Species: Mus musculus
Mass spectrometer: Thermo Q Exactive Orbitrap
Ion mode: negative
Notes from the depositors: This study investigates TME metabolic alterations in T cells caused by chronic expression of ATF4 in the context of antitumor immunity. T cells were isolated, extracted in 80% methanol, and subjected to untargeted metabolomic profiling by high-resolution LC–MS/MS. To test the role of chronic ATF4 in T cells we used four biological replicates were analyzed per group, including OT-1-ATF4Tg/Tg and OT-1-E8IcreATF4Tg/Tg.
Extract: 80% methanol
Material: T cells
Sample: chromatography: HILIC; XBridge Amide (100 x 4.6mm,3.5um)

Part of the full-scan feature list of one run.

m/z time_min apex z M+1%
267.2326 17.01 1.8e4 - -
176.0565 17.01 1.7e4 - -
130.0510 17.04 3.2e5 - -
88.9360 17.04 2.0e5 - -
145.0507 17.04 1.8e5 - -
89.0339 17.04 8.1e4 - -
255.1073 17.04 4.3e4 - -
119.0305 17.04 3.0e4 - -
260.1613 17.04 1.8e4 - -
147.0662 17.06 9.2e4 - -
201.1244 17.06 4.3e4 - -
141.0112 17.06 2.6e4 - -
184.0614 17.06 2.4e4 - -
214.1447 17.06 2.1e4 - -
195.0871 17.09 2.3e4 - -
115.0765 17.09 2.0e4 - -
173.9575 17.09 1.7e4 - -
96.9875 17.09 1.6e4 - -
130.0510 17.12 3.2e5 - -
145.0982 17.12 3.1e5 1 7
157.0506 17.12 5.3e4 - -
134.9434 17.12 3.8e4 - -
159.0774 17.12 3.4e4 - -
152.0464 17.12 2.7e4 - -
94.0298 17.12 2.6e4 - -
131.0662 17.12 2.4e4 - -
135.0662 17.12 2.1e4 - -
112.0152 17.12 1.7e4 - -
89.0022 17.15 1.6e5 - -
200.1403 17.15 2.3e4 - -
89.0478 17.18 1.3e5 - -
159.0855 17.21 9.0e4 - -
92.9748 17.21 7.9e4 - -
232.0824 17.21 2.4e4 - -
118.0298 17.21 1.8e4 - -
123.9020 17.21 1.7e4 - -
129.0312 17.21 1.7e4 - -
156.9976 17.24 3.4e4 - -
141.0226 17.24 2.7e4 - -
141.0556 17.24 1.9e4 - -
186.0772 17.27 5.0e4 - -
89.0039 17.27 3.8e4 - -
172.0615 17.27 3.3e4 - -
119.0393 17.27 2.9e4 - -
180.0779 17.27 2.0e4 - -
190.0508 17.27 1.9e4 - -
157.0698 17.27 1.9e4 - -
130.1281 17.30 8.4e4 - -
281.2485 17.30 8.3e4 - -
89.0157 17.30 7.7e4 - -
241.1191 17.30 3.2e4 - -
76.0122 17.30 2.6e4 - -
307.1508 17.30 2.0e4 - -
294.9601 17.30 1.8e4 - -
116.1055 17.32 3.2e4 - -
89.0435 17.32 2.7e4 - -
130.0824 17.35 2.0e5 - -
237.0613 17.35 2.2e4 - -
89.1126 17.38 2.2e5 - -
88.9360 17.38 1.8e5 - -
130.2427 17.38 1.3e5 - -
130.1041 17.38 3.9e4 - -
170.9022 17.38 2.3e4 - -
295.1398 17.38 1.8e4 - -
132.0915 17.41 1.1e5 - -
116.0678 17.41 7.0e4 - -
127.0763 17.41 1.8e4 - -
130.0913 17.44 1.6e5 - -
147.0451 17.44 5.3e4 - -
170.0458 17.44 2.2e4 - -
124.0039 17.44 1.8e4 - -
163.0400 17.47 3.9e4 - -
135.0121 17.47 3.5e4 - -
297.2433 17.47 2.0e4 - -
200.1291 17.47 2.0e4 - -
170.0822 17.47 1.8e4 - -
130.0511 17.50 3.4e5 - -
133.0505 17.50 2.6e5 - -
89.0014 17.50 1.1e5 - -
119.0376 17.50 5.2e4 - -
166.0589 17.50 3.0e4 - -
195.1138 17.50 2.0e4 - -
181.0911 17.50 1.9e4 - -
77.0156 17.53 3.6e4 - -
284.2676 17.53 2.9e4 - -
131.0462 17.53 2.4e4 - -
173.1044 17.56 3.0e5 - -
94.9806 17.56 1.8e5 - -
189.0669 17.56 2.3e4 - -
144.0415 17.56 2.0e4 - -
158.0611 17.56 1.8e4 - -
188.0928 17.56 1.7e4 - -
174.9546 17.56 1.6e4 - -
89.0357 17.58 5.4e4 - -
279.2328 17.58 1.9e4 - -
124.0498 17.58 1.9e4 - -
132.9463 17.61 1.1e5 - -
120.0383 17.64 1.6e5 - -
129.0193 17.64 1.2e5 - -
130.1033 17.64 4.3e4 - -
156.9976 17.64 3.9e4 - -
127.0012 17.64 3.6e4 - -
282.2518 17.64 1.9e4 - -
90.0307 17.67 3.1e4 - -
234.0979 17.67 2.8e4 - -
130.0975 17.70 3.7e4 - -
169.0869 17.70 2.0e4 - -
126.9360 17.70 1.8e4 - -
130.0466 17.73 7.8e4 - -
129.0508 17.73 3.1e4 - -
208.0726 17.73 2.1e4 - -
163.0149 17.73 1.6e4 - -
255.1962 17.73 1.6e4 - -
89.0216 17.76 3.3e5 - -
130.0826 17.76 1.7e5 - -
89.0018 17.76 1.2e5 - -
78.9861 17.76 1.7e4 - -
184.0381 17.79 1.7e4 - -
283.0283 17.79 1.7e4 - -
163.0805 17.82 3.6e4 - -
182.0572 17.82 1.6e4 - -
89.0473 17.84 1.4e5 - -
89.0341 17.84 8.0e4 - -
173.0044 17.84 2.5e4 - -
89.1126 17.87 3.0e5 - -
88.8490 17.87 3.5e4 - -
218.0352 17.87 2.5e4 - -
131.2286 17.87 1.9e4 - -
152.0463 17.87 1.9e4 - -
164.0788 17.87 1.9e4 - -
88.9364 17.90 1.9e5 - -
89.0462 17.90 1.1e5 - -
129.9311 17.90 1.0e5 - -
131.0844 17.90 7.9e4 - -
156.9976 17.90 3.9e4 - -
128.0401 17.90 2.9e4 - -
127.8831 17.90 1.6e4 - -
132.0666 17.93 2.5e4 - -
131.0662 17.93 2.5e4 - -
118.8984 17.93 1.7e4 - -
89.0150 17.96 7.5e4 - -
180.0415 17.96 1.9e4 - -
180.0779 17.96 1.7e4 - -
127.9966 17.96 1.6e4 - -
151.0877 17.96 1.6e4 - -
89.0352 17.99 7.3e4 - -
89.1135 18.02 1.4e5 - -
116.0677 18.02 6.4e4 - -
128.0315 18.02 2.1e4 - -
156.9976 18.05 4.4e4 - -
116.1062 18.05 2.5e4 - -
209.9339 18.05 1.6e4 - -
129.0666 18.05 1.6e4 - -
242.0797 18.08 4.1e5 - -
116.0682 18.08 6.2e4 - -
267.2326 18.08 2.4e4 - -
232.9244 18.08 1.7e4 - -
165.0783 18.08 1.6e4 - -
131.0349 18.10 2.0e5 - -
195.0873 18.10 2.4e4 - -
112.0152 18.10 1.6e4 - -
130.2438 18.13 8.1e4 - -
232.9788 18.13 6.6e4 - -
116.2035 18.13 2.9e4 - -
137.9962 18.13 2.4e4 - -
138.9703 18.13 1.8e4 - -
294.9602 18.13 1.7e4 - -
274.1192 18.13 1.6e4 - -
129.9330 18.16 7.0e4 - -
124.0510 18.16 2.1e4 - -
130.0997 18.16 1.6e4 - -
60.0199 18.19 2.4e4 - -
116.0574 18.19 1.8e4 - -
138.0302 18.19 1.8e4 - -
157.0699 18.19 1.7e4 - -
215.1289 18.19 1.7e4 - -
89.0472 18.22 1.6e5 - -
130.1268 18.22 7.6e4 - -
144.0302 18.22 3.0e4 - -
228.0641 18.22 2.5e4 - -
184.0382 18.22 2.4e4 - -
201.1132 18.22 2.3e4 - -
190.0508 18.22 2.0e4 - -
161.0356 18.22 1.7e4 - -
89.1128 18.25 2.8e5 - -
168.0431 18.25 1.3e5 - -
157.0981 18.25 3.9e4 - -
129.0946 18.25 1.7e4 - -
130.2429 18.28 1.4e5 - -
89.0026 18.28 1.4e5 - -
116.2027 18.28 6.1e4 - -
186.1135 18.28 5.2e4 - -
129.0616 18.28 2.7e4 - -
119.1712 18.28 2.5e4 - -
129.2095 18.28 2.5e4 - -
89.2013 18.28 2.1e4 - -
131.2287 18.28 2.1e4 - -
61.0203 18.28 1.9e4 - -
128.9015 18.28 1.8e4 - -
118.8980 18.28 1.8e4 - -
147.0200 18.28 1.6e4 - -
195.1137 18.31 2.1e4 - -
132.0382 18.31 1.7e4 - -
120.0383 18.34 1.9e5 - -
89.0477 18.34 1.6e5 - -
116.1051 18.34 2.9e4 - -
243.0828 18.36 3.9e4 - -
156.9976 18.36 3.6e4 - -
141.1926 18.36 1.8e4 - -
116.0677 18.39 6.2e4 - -
130.0981 18.39 2.7e4 - -
85.0661 18.39 1.7e4 - -
229.0980 18.39 1.6e4 - -
130.0702 18.42 4.6e4 - -
116.0574 18.42 1.7e4 - -
130.0511 18.45 3.1e5 - -
178.0509 18.45 2.7e4 - -
60.0198 18.45 2.6e4 - -
187.1087 18.48 5.9e4 - -
127.0764 18.48 1.7e4 - -
118.0590 18.48 1.6e4 - -
185.0819 18.51 5.6e4 - -
199.0975 18.51 2.3e4 - -
297.2434 18.51 2.0e4 - -
303.0829 18.51 1.7e4 - -
91.0296 18.57 1.9e5 - -
89.0148 18.60 8.9e4 - -
118.0410 18.60 3.0e4 - -
195.1137 18.60 2.3e4 - -
170.9022 18.60 1.7e4 - -
131.0349 18.62 1.9e5 - -
416.0221 18.62 9.7e4 - -
119.0308 18.62 2.7e4 - -
128.0304 18.62 2.5e4 - -
178.8432 18.62 2.1e4 - -
209.9340 18.62 1.8e4 - -
112.0152 18.65 1.9e4 - -
89.0222 18.68 3.3e5 - -
130.1045 18.71 3.9e4 - -
124.0506 18.71 2.0e4 - -
138.0306 18.71 1.8e4 - -
156.9976 18.74 4.3e4 - -
119.0394 18.74 3.2e4 - -
260.1122 18.74 1.7e4 - -
299.0022 18.74 1.7e4 - -
89.0363 18.77 4.9e4 - -
134.0539 18.77 1.8e4 - -
211.0724 18.77 1.7e4 - -
127.0013 18.80 3.5e4 - -
260.1612 18.80 1.8e4 - -
89.0220 18.83 3.2e5 - -
89.0143 18.83 8.0e4 - -
116.0675 18.83 6.1e4 - -
213.1495 18.83 1.7e4 - -
187.0513 18.83 1.6e4 - -
119.0302 18.86 2.9e4 - -
115.0765 18.88 1.6e4 - -
115.9416 18.88 1.6e4 - -
130.1041 18.91 3.4e4 - -
78.0350 18.91 3.2e4 - -
116.0786 18.91 2.0e4 - -
130.0475 18.94 6.4e4 - -
129.0605 18.94 3.1e4 - -
130.0826 18.97 1.5e5 - -
130.1283 18.97 4.8e4 - -
119.0394 18.97 3.0e4 - -
82.0300 18.97 1.7e4 - -
154.9282 18.97 1.6e4 - -
172.9578 19.00 1.7e5 - -
156.9972 19.00 4.0e4 - -
132.0382 19.00 1.7e4 - -
89.1126 19.03 3.1e5 - -
88.9361 19.03 2.9e5 - -
130.2429 19.03 1.3e5 - -
129.9308 19.03 1.2e5 - -
89.0339 19.03 8.7e4 - -
116.2027 19.03 5.1e4 - -
115.9398 19.03 4.8e4 - -
128.9013 19.03 2.9e4 - -
118.8981 19.03 2.5e4 - -
130.9134 19.03 2.3e4 - -
127.9966 19.03 1.8e4 - -
128.1872 19.03 1.8e4 - -
127.8829 19.03 1.7e4 - -
168.1029 19.03 1.7e4 - -
131.0307 19.03 1.6e4 - -
89.0469 19.06 1.5e5 - -
159.0774 19.06 2.6e4 - -
152.0465 19.06 1.9e4 - -
120.0382 19.09 1.7e5 - -
89.0022 19.09 1.6e5 - -
131.0662 19.09 3.2e4 - -
124.0515 19.09 2.2e4 - -
241.1808 19.09 2.1e4 - -
278.9288 19.09 1.7e4 - -
169.0870 19.09 1.6e4 - -
189.0671 19.09 1.6e4 - -
89.0147 19.12 7.9e4 - -
160.9114 19.12 4.8e4 - -
154.0873 19.12 3.4e4 - -
129.0607 19.14 3.7e4 - -
131.0349 19.17 1.9e5 - -
130.0702 19.17 3.5e4 - -
195.0773 19.17 1.6e4 - -
89.0027 19.20 1.3e5 - -
89.0151 19.23 1.0e5 - -
116.0675 19.23 6.3e4 - -
116.0677 19.23 5.5e4 - -
131.0673 19.23 2.7e4 - -
141.0556 19.23 2.2e4 - -
130.0824 19.26 1.6e5 - -
89.0016 19.26 1.4e5 - -
141.0112 19.26 2.3e4 - -
89.0340 19.29 7.6e4 - -
129.0606 19.29 3.8e4 - -
152.0352 19.29 1.7e4 - -
127.0011 19.32 3.6e4 - -
116.0772 19.32 2.5e4 - -
61.9882 19.35 1.4e5 - -
143.0713 19.35 1.1e5 - -
151.0512 19.35 5.1e4 - -
127.0149 19.38 4.7e4 - -
145.0870 19.40 4.4e4 - -
129.0507 19.40 4.1e4 - -
187.1339 19.40 3.6e4 - -
190.0508 19.40 1.6e4 - -
116.0573 19.40 1.6e4 - -
89.0218 19.43 3.7e5 - -
89.0021 19.43 1.7e5 - -
131.0660 19.43 3.7e4 - -
125.0011 19.43 2.9e4 - -
126.0309 19.43 1.6e4 - -
90.0189 19.46 2.2e4 - -
130.1057 19.46 2.0e4 - -
112.0233 19.46 1.9e4 - -
71.0139 19.49 6.8e4 - -
156.9976 19.49 5.3e4 - -
134.8651 19.49 5.2e4 - -
159.1026 19.49 4.3e4 - -
116.1053 19.49 2.5e4 - -
89.0432 19.49 2.5e4 - -
78.9861 19.49 1.9e4 - -
213.0880 19.49 1.9e4 - -
157.0055 19.49 1.6e4 - -
130.0510 19.52 2.6e5 - -
132.8678 19.52 9.4e4 - -
154.9474 19.52 1.7e4 - -
222.9679 19.52 1.7e4 - -
72.9932 19.55 3.1e4 - -
90.0307 19.55 2.8e4 - -
123.9021 19.55 1.8e4 - -
169.0870 19.55 1.6e4 - -
83.0253 19.58 7.9e4 - -
89.0337 19.58 7.6e4 - -
89.0183 19.58 5.8e4 - -
129.0509 19.58 3.8e4 - -
136.8629 19.58 2.8e4 - -
131.0762 19.61 3.7e4 - -
180.0415 19.61 1.9e4 - -
129.0949 19.61 1.6e4 - -
120.0382 19.64 2.1e5 - -
88.0123 19.64 3.2e4 - -
217.1191 19.64 2.4e4 - -
138.0306 19.64 2.3e4 - -
131.0349 19.67 1.9e5 1 8
89.0463 19.67 1.3e5 - -
129.0607 19.67 4.1e4 - -
151.0876 19.67 1.7e4 - -
130.0824 19.69 1.4e5 - -
130.0829 19.69 1.3e5 - -
129.9329 19.69 6.9e4 - -
116.0682 19.69 5.1e4 - -
115.9415 19.69 2.9e4 - -
232.9245 19.69 2.3e4 - -
128.9031 19.69 2.3e4 - -
140.0717 19.69 2.2e4 - -
141.0112 19.69 2.2e4 - -
168.0666 19.69 1.7e4 - -
97.0295 19.69 1.7e4 - -
117.0557 19.72 3.9e5 - -
89.0472 19.72 1.5e5 - -
89.0150 19.72 8.8e4 - -
127.0013 19.72 3.7e4 - -
112.0152 19.72 1.6e4 - -
208.9345 19.75 1.6e5 - -
89.0351 19.75 6.8e4 - -
156.9975 19.75 5.4e4 - -
158.9118 19.75 5.2e4 - -
179.0825 19.75 2.2e4 - -
215.1037 19.75 1.9e4 - -
248.9731 19.78 6.3e4 - -
61.0203 19.78 1.7e4 - -
213.1494 19.78 1.7e4 - -
127.9965 19.78 1.6e4 - -
89.0156 19.81 8.9e4 - -
130.0713 19.81 3.0e4 - -
131.0543 19.81 2.4e4 - -
286.9118 19.81 2.3e4 - -
154.9474 19.81 1.8e4 - -
103.0229 19.81 1.6e4 - -
